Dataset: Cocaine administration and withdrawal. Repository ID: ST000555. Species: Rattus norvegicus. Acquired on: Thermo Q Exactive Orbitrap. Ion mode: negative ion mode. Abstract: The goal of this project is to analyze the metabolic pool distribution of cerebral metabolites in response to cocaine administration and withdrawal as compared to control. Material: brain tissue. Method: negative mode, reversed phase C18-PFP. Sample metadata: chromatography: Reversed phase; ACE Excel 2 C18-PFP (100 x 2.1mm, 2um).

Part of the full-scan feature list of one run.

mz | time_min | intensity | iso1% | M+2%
605.9 | 5.91 | 1.1e4 | - | -
884.9 | 5.91 | 1.0e4 | - | -
998.1 | 5.91 | 9.7e3 | - | -
616.8 | 5.91 | 9.3e3 | - | -
955.5 | 5.91 | 9.1e3 | - | -
778.6 | 5.91 | 8.3e3 | - | -
909.1 | 5.91 | 7.8e3 | 83 | -
229.1 | 5.91 | 7.8e3 | - | -
657.2 | 5.91 | 7.6e3 | - | -
748.6 | 5.91 | 7.5e3 | - | -
958.6 | 5.91 | 5.9e3 | - | -
392.5 | 5.92 | 2.9e4 | - | -
337.4 | 5.92 | 2.3e4 | - | -
369.4 | 5.92 | 2.1e4 | - | -
129.0 | 5.92 | 1.8e4 | - | -
676.7 | 5.92 | 1.7e4 | - | -
473.3 | 5.92 | 1.1e4 | - | -
402.0 | 5.92 | 1.1e4 | - | -
802.8 | 5.92 | 1.1e4 | - | -
782.1 | 5.92 | 8.7e3 | - | -
318.3 | 5.92 | 8.6e3 | - | -
474.5 | 5.92 | 8.5e3 | - | -
407.4 | 5.92 | 7.8e3 | - | -
219.2 | 5.92 | 6.1e3 | - | -
411.5 | 5.92 | 5.8e3 | - | -
536.4 | 5.92 | 5.7e3 | - | -
649.6 | 5.93 | 2.8e4 | 57 | -
582.2 | 5.93 | 1.9e4 | - | -
866.6 | 5.93 | 1.8e4 | - | -
903.6 | 5.93 | 1.8e4 | - | -
791.6 | 5.93 | 1.5e4 | - | -
975.1 | 5.93 | 1.1e4 | - | -
590.9 | 5.93 | 1.1e4 | - | -
678.1 | 5.93 | 1.1e4 | - | -
247.2 | 5.93 | 1.1e4 | - | -
769.7 | 5.93 | 1.1e4 | - | -
600.4 | 5.93 | 1.0e4 | - | -
782.9 | 5.93 | 9.0e3 | - | -
974.4 | 5.93 | 8.4e3 | - | -
622.7 | 5.93 | 8.0e3 | - | -
919.4 | 5.93 | 8.0e3 | - | -
443.4 | 5.93 | 6.4e3 | - | -
799.1 | 5.93 | 5.8e3 | - | -
505.4 | 5.93 | 5.6e3 | - | -
424.6 | 5.93 | 5.6e3 | - | -
447.5 | 5.94 | 3.8e4 | - | -
719.6 | 5.94 | 2.3e4 | - | -
862.6 | 5.94 | 1.6e4 | - | -
382.3 | 5.94 | 1.5e4 | - | -
708.6 | 5.94 | 1.4e4 | - | -
383.3 | 5.94 | 1.1e4 | - | -
803.5 | 5.94 | 1.1e4 | - | -
989.2 | 5.94 | 9.4e3 | - | -
701.6 | 5.94 | 9.1e3 | - | -
801.8 | 5.94 | 9.0e3 | - | -
627.4 | 5.94 | 8.0e3 | - | -
835.3 | 5.94 | 8.0e3 | - | -
707.1 | 5.94 | 6.4e3 | - | -
643.6 | 5.94 | 6.3e3 | - | -
435.3 | 5.94 | 6.3e3 | - | -
556.1 | 5.94 | 3.6e4 | 42 | -
635.9 | 5.94 | 2.5e4 | - | -
341.2 | 5.94 | 1.8e4 | - | -
904.8 | 5.94 | 1.7e4 | - | -
338.5 | 5.94 | 1.4e4 | - | -
657.9 | 5.94 | 1.3e4 | - | -
736.6 | 5.94 | 1.1e4 | - | -
841.0 | 5.94 | 1.1e4 | 66 | -
507.7 | 5.94 | 1.1e4 | - | -
269.3 | 5.94 | 1.1e4 | - | -
667.7 | 5.94 | 9.2e3 | - | -
577.5 | 5.94 | 9.0e3 | - | -
728.6 | 5.94 | 9.0e3 | - | -
467.5 | 5.94 | 6.7e3 | - | -
569.9 | 5.95 | 3.2e4 | - | -
883.6 | 5.95 | 2.5e4 | - | -
309.3 | 5.95 | 2.2e4 | - | -
396.7 | 5.95 | 2.1e4 | - | -
89.0 | 5.95 | 2.0e4 | - | -
451.5 | 5.95 | 1.6e4 | - | -
973.6 | 5.95 | 1.4e4 | 49 | -
630.2 | 5.95 | 1.3e4 | - | -
372.9 | 5.95 | 1.1e4 | - | -
696.6 | 5.95 | 1.0e4 | - | -
880.5 | 5.95 | 8.7e3 | - | -
593.3 | 5.95 | 6.8e3 | - | -
780.4 | 5.95 | 6.5e3 | - | -
573.2 | 5.95 | 6.3e3 | - | -
504.6 | 5.95 | 5.9e3 | - | -
610.4 | 5.95 | 5.8e3 | - | -
790.6 | 5.96 | 2.5e4 | - | -
647.7 | 5.96 | 2.2e4 | - | -
710.6 | 5.96 | 1.6e4 | - | -
720.6 | 5.96 | 1.4e4 | - | -
895.3 | 5.96 | 1.4e4 | - | -
942.1 | 5.96 | 1.3e4 | - | -
914.2 | 5.96 | 1.3e4 | - | -
795.4 | 5.96 | 1.3e4 | - | -
954.1 | 5.96 | 1.3e4 | - | -
667.2 | 5.96 | 1.2e4 | - | -
639.6 | 5.96 | 1.2e4 | - | -
433.2 | 5.96 | 1.1e4 | - | -
475.5 | 5.96 | 1.1e4 | - | -
683.8 | 5.96 | 1.1e4 | - | -
670.5 | 5.96 | 1.1e4 | - | -
591.8 | 5.96 | 1.1e4 | - | -
764.0 | 5.96 | 1.0e4 | - | -
677.5 | 5.96 | 1.0e4 | - | -
815.5 | 5.96 | 9.4e3 | - | -
691.8 | 5.96 | 8.4e3 | - | -
425.4 | 5.96 | 6.2e3 | - | -
359.4 | 5.96 | 3.9e4 | - | -
517.5 | 5.96 | 3.6e4 | 55 | -
904.3 | 5.96 | 2.6e4 | - | -
397.6 | 5.96 | 2.3e4 | - | -
684.9 | 5.96 | 2.0e4 | - | -
906.2 | 5.96 | 1.6e4 | - | -
678.9 | 5.96 | 1.5e4 | - | -
241.3 | 5.96 | 1.4e4 | - | -
519.5 | 5.96 | 1.2e4 | - | -
721.1 | 5.96 | 9.8e3 | - | -
787.8 | 5.96 | 9.7e3 | - | -
796.1 | 5.96 | 9.1e3 | - | -
908.2 | 5.96 | 8.7e3 | - | -
381.5 | 5.96 | 7.8e3 | - | -
729.5 | 5.96 | 6.9e3 | - | -
379.4 | 5.96 | 6.5e3 | - | -
837.4 | 5.96 | 6.4e3 | - | -
576.5 | 5.96 | 5.5e3 | - | -
848.5 | 5.97 | 2.2e4 | - | -
939.5 | 5.97 | 2.2e4 | - | -
869.2 | 5.97 | 2.1e4 | - | -
883.4 | 5.97 | 2.0e4 | - | -
987.1 | 5.97 | 1.9e4 | - | -
637.3 | 5.97 | 1.6e4 | - | -
732.6 | 5.97 | 1.5e4 | 73 | -
538.5 | 5.97 | 1.2e4 | - | -
735.6 | 5.97 | 1.1e4 | - | -
689.6 | 5.97 | 1.0e4 | - | -
336.4 | 5.97 | 1.0e4 | - | -
745.5 | 5.97 | 1.0e4 | - | -
911.6 | 5.97 | 1.0e4 | 80 | -
998.5 | 5.97 | 9.8e3 | - | -
448.5 | 5.97 | 9.5e3 | - | -
964.0 | 5.97 | 9.2e3 | - | -
167.0 | 5.97 | 8.9e3 | - | -
513.4 | 5.97 | 8.7e3 | - | -
961.6 | 5.97 | 8.1e3 | - | -
493.4 | 5.97 | 7.4e3 | - | -
375.4 | 5.98 | 1.7e4 | - | -
609.1 | 5.98 | 1.7e4 | - | -
634.0 | 5.98 | 1.6e4 | - | -
339.3 | 5.98 | 1.4e4 | 29 | -
541.5 | 5.98 | 1.3e4 | - | -
478.4 | 5.98 | 1.2e4 | - | -
863.6 | 5.98 | 1.2e4 | - | -
579.8 | 5.98 | 1.1e4 | - | -
947.1 | 5.98 | 1.1e4 | - | -
335.2 | 5.98 | 1.1e4 | - | -
743.5 | 5.98 | 9.7e3 | - | -
700.6 | 5.98 | 9.5e3 | - | -
419.4 | 5.98 | 2.0e4 | - | -
406.6 | 5.98 | 1.9e4 | - | -
423.3 | 5.98 | 1.9e4 | - | -
836.2 | 5.98 | 1.9e4 | - | -
699.1 | 5.98 | 1.8e4 | - | -
405.4 | 5.98 | 1.6e4 | - | -
898.5 | 5.98 | 1.4e4 | - | -
754.8 | 5.98 | 1.4e4 | - | -
796.5 | 5.98 | 1.2e4 | - | -
537.5 | 5.98 | 1.1e4 | - | -
917.4 | 5.98 | 1.1e4 | - | -
703.4 | 5.98 | 1.0e4 | - | -
373.3 | 5.98 | 1.0e4 | - | -
616.4 | 5.98 | 9.3e3 | - | -
626.8 | 5.98 | 8.9e3 | - | -
95.0 | 5.98 | 8.9e3 | - | -
725.1 | 5.98 | 8.7e3 | - | -
854.4 | 5.98 | 8.4e3 | - | -
499.0 | 5.98 | 7.8e3 | - | -
183.1 | 5.98 | 7.7e3 | - | -
705.8 | 5.98 | 6.9e3 | - | -
779.5 | 5.98 | 6.6e3 | - | -
477.4 | 5.98 | 6.3e3 | - | -
938.2 | 5.98 | 6.0e3 | - | -
355.4 | 5.99 | 4.0e4 | 38 | 15
376.1 | 5.99 | 3.5e4 | - | -
91.0 | 5.99 | 2.4e4 | - | -
865.4 | 5.99 | 2.1e4 | - | -
395.1 | 5.99 | 1.7e4 | - | -
814.3 | 5.99 | 1.5e4 | - | -
931.1 | 5.99 | 1.5e4 | 47 | -
273.2 | 5.99 | 1.5e4 | - | -
418.3 | 5.99 | 1.4e4 | - | -
523.4 | 5.99 | 1.3e4 | - | -
924.3 | 5.99 | 1.2e4 | - | -
628.5 | 5.99 | 1.1e4 | - | -
823.6 | 5.99 | 1.0e4 | - | -
752.8 | 5.99 | 9.5e3 | 61 | -
707.5 | 5.99 | 8.4e3 | - | -
957.1 | 5.99 | 8.1e3 | - | -
585.5 | 5.99 | 7.7e3 | - | -
692.7 | 5.99 | 7.6e3 | - | -
441.3 | 5.99 | 7.5e3 | - | -
462.4 | 5.99 | 6.6e3 | - | -
365.4 | 5.99 | 6.1e3 | - | -
564.6 | 6.00 | 3.6e4 | 45 | -
977.0 | 6.00 | 2.7e4 | 50 | -
849.8 | 6.00 | 2.2e4 | - | -
637.0 | 6.00 | 1.4e4 | - | -
925.4 | 6.00 | 1.2e4 | - | -
945.1 | 6.00 | 1.2e4 | - | -
617.6 | 6.00 | 1.1e4 | - | -
974.5 | 6.00 | 1.1e4 | - | -
944.3 | 6.00 | 9.9e3 | - | -
348.5 | 6.00 | 9.7e3 | - | -
943.0 | 6.00 | 9.4e3 | - | -
841.3 | 6.00 | 8.2e3 | - | -
654.1 | 6.00 | 8.1e3 | - | -
963.0 | 6.00 | 7.9e3 | - | -
738.8 | 6.00 | 5.6e3 | - | -
592.7 | 6.00 | 5.6e3 | 62 | -
951.6 | 6.00 | 1.8e4 | - | -
794.5 | 6.00 | 1.5e4 | - | -
578.6 | 6.00 | 1.4e4 | - | -
638.2 | 6.00 | 1.4e4 | - | -
231.2 | 6.00 | 1.1e4 | - | -
935.5 | 6.00 | 6.0e3 | - | -
905.6 | 6.01 | 1.7e4 | - | -
881.0 | 6.01 | 1.3e4 | - | -
963.6 | 6.01 | 1.1e4 | - | -
723.4 | 6.01 | 8.4e3 | - | -
958.1 | 6.01 | 8.0e3 | - | -
808.5 | 6.01 | 7.9e3 | - | -
400.7 | 6.01 | 7.5e3 | - | -
413.3 | 6.01 | 6.6e3 | - | -
340.5 | 6.01 | 6.4e3 | - | -
949.6 | 6.02 | 3.2e4 | - | -
665.4 | 6.02 | 2.4e4 | - | -
604.1 | 6.02 | 1.8e4 | 45 | -
882.1 | 6.02 | 1.6e4 | - | -
452.3 | 6.02 | 1.5e4 | 47 | -
717.0 | 6.02 | 1.4e4 | - | -
709.7 | 6.02 | 1.4e4 | - | -
851.7 | 6.02 | 1.1e4 | 70 | -
853.5 | 6.02 | 1.1e4 | - | -
555.7 | 6.02 | 1.1e4 | - | -
680.5 | 6.02 | 9.8e3 | - | -
816.3 | 6.02 | 8.3e3 | - | -
673.6 | 6.02 | 7.7e3 | - | -
772.6 | 6.02 | 7.2e3 | - | -
937.6 | 6.02 | 5.6e3 | - | -
687.8 | 6.03 | 2.3e4 | 33 | 22
878.6 | 6.03 | 1.7e4 | - | -
554.6 | 6.03 | 1.4e4 | - | -
892.2 | 6.03 | 1.3e4 | - | -
688.7 | 6.03 | 1.0e4 | 49 | -
828.0 | 6.03 | 9.2e3 | - | -
961.9 | 6.03 | 7.4e3 | - | -
295.2 | 6.03 | 6.9e3 | - | -
970.8 | 6.03 | 6.6e3 | - | -
311.3 | 6.03 | 3.6e4 | - | -
665.9 | 6.03 | 1.8e4 | - | -
849.6 | 6.03 | 1.8e4 | - | -
556.3 | 6.03 | 1.6e4 | - | -
435.4 | 6.03 | 1.4e4 | 26 | -
603.4 | 6.03 | 9.5e3 | - | -
225.2 | 6.03 | 8.4e3 | - | -
922.7 | 6.03 | 8.4e3 | - | -
639.6 | 6.03 | 7.2e3 | - | -
629.4 | 6.03 | 6.8e3 | - | -
920.8 | 6.03 | 6.3e3 | - | -
988.8 | 6.03 | 6.1e3 | - | -
698.0 | 6.03 | 5.9e3 | - | -
941.3 | 6.04 | 1.7e4 | - | -
805.9 | 6.04 | 1.4e4 | - | -
711.9 | 6.04 | 1.0e4 | - | -
426.3 | 6.04 | 7.9e3 | - | -
352.3 | 6.05 | 2.4e4 | - | -
395.8 | 6.05 | 2.3e4 | - | -
364.5 | 6.05 | 1.5e4 | - | -
429.2 | 6.05 | 8.8e3 | - | -
909.7 | 6.05 | 8.1e3 | - | -
822.3 | 6.05 | 7.8e3 | - | -
933.8 | 6.05 | 7.1e3 | - | -
921.4 | 6.05 | 6.2e3 | - | -
325.4 | 6.05 | 2.6e4 | - | -
929.9 | 6.05 | 2.1e4 | - | -
830.4 | 6.05 | 1.6e4 | - | -
881.4 | 6.05 | 1.1e4 | - | -
898.1 | 6.05 | 1.1e4 | - | -
835.6 | 6.05 | 1.0e4 | - | -
684.9 | 6.05 | 1.0e4 | - | -
326.4 | 6.05 | 9.9e3 | - | -
590.6 | 6.05 | 8.7e3 | - | -
917.7 | 6.05 | 8.4e3 | - | -
974.1 | 6.05 | 8.4e3 | - | -
724.8 | 6.05 | 7.5e3 | - | -
629.8 | 6.05 | 6.5e3 | - | -
950.1 | 6.06 | 3.1e4 | - | -
939.9 | 6.06 | 1.5e4 | - | -
941.8 | 6.06 | 1.4e4 | - | -
850.5 | 6.06 | 1.2e4 | - | -
924.9 | 6.06 | 1.1e4 | - | -
694.7 | 6.06 | 9.0e3 | 55 | -
933.2 | 6.06 | 7.1e3 | - | -
958.4 | 6.06 | 6.0e3 | - | -
877.6 | 6.07 | 3.1e4 | - | -
795.4 | 6.07 | 2.0e4 | - | -
816.7 | 6.07 | 1.8e4 | - | -
647.8 | 6.07 | 1.8e4 | - | -
710.2 | 6.07 | 1.6e4 | - | -
781.2 | 6.07 | 1.2e4 | - | -
796.0 | 6.07 | 1.1e4 | 56 | -
872.1 | 6.07 | 9.3e3 | - | -
840.9 | 6.07 | 8.9e3 | - | -
977.8 | 6.07 | 8.8e3 | - | -
736.6 | 6.07 | 8.2e3 | - | -
960.5 | 6.07 | 8.0e3 | - | -
756.6 | 6.07 | 7.9e3 | - | -
595.5 | 6.07 | 7.4e3 | - | -
944.3 | 6.07 | 6.0e3 | - | -
828.4 | 6.08 | 1.5e4 | - | -
819.3 | 6.08 | 1.4e4 | - | -
250.6 | 6.08 | 1.3e4 | - | -
914.7 | 6.08 | 1.2e4 | - | -
836.6 | 6.08 | 1.2e4 | 49 | -
628.9 | 6.08 | 1.1e4 | - | -
339.3 | 6.08 | 8.7e3 | - | -
900.6 | 6.08 | 8.0e3 | - | -
934.5 | 6.08 | 7.3e3 | - | -
737.5 | 6.08 | 7.2e3 | - | -
685.9 | 6.08 | 6.4e3 | - | -
506.4 | 6.08 | 5.5e3 | - | -
527.4 | 6.09 | 1.6e4 | 47 | -
780.8 | 6.09 | 1.4e4 | - | -
343.3 | 6.09 | 1.4e4 | - | -
762.7 | 6.09 | 1.4e4 | - | -
782.1 | 6.09 | 1.4e4 | 35 | -
942.2 | 6.09 | 1.2e4 | - | -
946.0 | 6.09 | 1.0e4 | - | -
884.3 | 6.09 | 9.7e3 | - | -
712.4 | 6.09 | 8.7e3 | - | -
738.4 | 6.09 | 7.9e3 | - | -
808.2 | 6.09 | 7.5e3 | - | -
996.9 | 6.09 | 7.0e3 | - | -
954.4 | 6.09 | 5.8e3 | - | -
657.6 | 6.09 | 1.9e4 | - | -
879.7 | 6.09 | 1.3e4 | - | -
979.6 | 6.09 | 1.3e4 | - | -
956.2 | 6.09 | 1.2e4 | - | -
677.7 | 6.09 | 8.8e3 | - | -
356.4 | 6.09 | 8.1e3 | - | -
370.6 | 6.09 | 8.1e3 | - | -
842.0 | 6.09 | 7.6e3 | - | -
943.9 | 6.09 | 7.4e3 | - | -
715.6 | 6.09 | 7.4e3 | - | -
672.7 | 6.09 | 7.2e3 | - | -
904.0 | 6.10 | 3.3e4 | - | -
635.1 | 6.10 | 3.1e4 | - | -
905.6 | 6.10 | 1.8e4 | - | -
699.9 | 6.10 | 1.6e4 | - | -
892.5 | 6.10 | 1.5e4 | - | -
898.5 | 6.10 | 1.1e4 | - | -
964.4 | 6.10 | 1.0e4 | 83 | -
917.1 | 6.10 | 9.9e3 | - | -
678.8 | 6.10 | 8.7e3 | - | -
672.2 | 6.10 | 8.2e3 | - | -
397.4 | 6.10 | 7.9e3 | - | -
970.7 | 6.10 | 6.8e3 | - | -
955.5 | 6.10 | 6.4e3 | - | -
983.3 | 6.10 | 6.3e3 | 85 | -
701.9 | 6.10 | 5.8e3 | - | -
890.3 | 6.11 | 3.8e4 | - | -
870.1 | 6.11 | 2.5e4 | 74 | -
907.7 | 6.11 | 2.2e4 | - | -
351.4 | 6.11 | 1.8e4 | - | -
918.2 | 6.11 | 1.6e4 | - | -
267.3 | 6.11 | 1.6e4 | - | -
899.6 | 6.11 | 1.2e4 | - | -
886.6 | 6.11 | 1.1e4 | 62 | -
199.1 | 6.11 | 1.1e4 | - | -
805.2 | 6.11 | 1.0e4 | - | -
632.3 | 6.11 | 8.2e3 | - | -
730.8 | 6.11 | 7.9e3 | - | -
268.4 | 6.11 | 7.3e3 | - | -
535.6 | 6.11 | 7.0e3 | - | -
921.0 | 6.11 | 6.7e3 | - | -
744.7 | 6.11 | 6.2e3 | - | -
787.0 | 6.11 | 5.9e3 | 56 | -
644.2 | 6.11 | 5.6e3 | - | -
653.5 | 6.11 | 2.1e4 | - | -
697.6 | 6.11 | 1.3e4 | - | -
796.4 | 6.11 | 1.3e4 | - | -
793.6 | 6.11 | 1.2e4 | - | -
853.8 | 6.11 | 1.1e4 | - | -
534.6 | 6.11 | 9.9e3 | - | -
465.5 | 6.11 | 9.9e3 | 36 | -
608.6 | 6.11 | 8.6e3 | - | -
848.9 | 6.11 | 8.5e3 | - | -
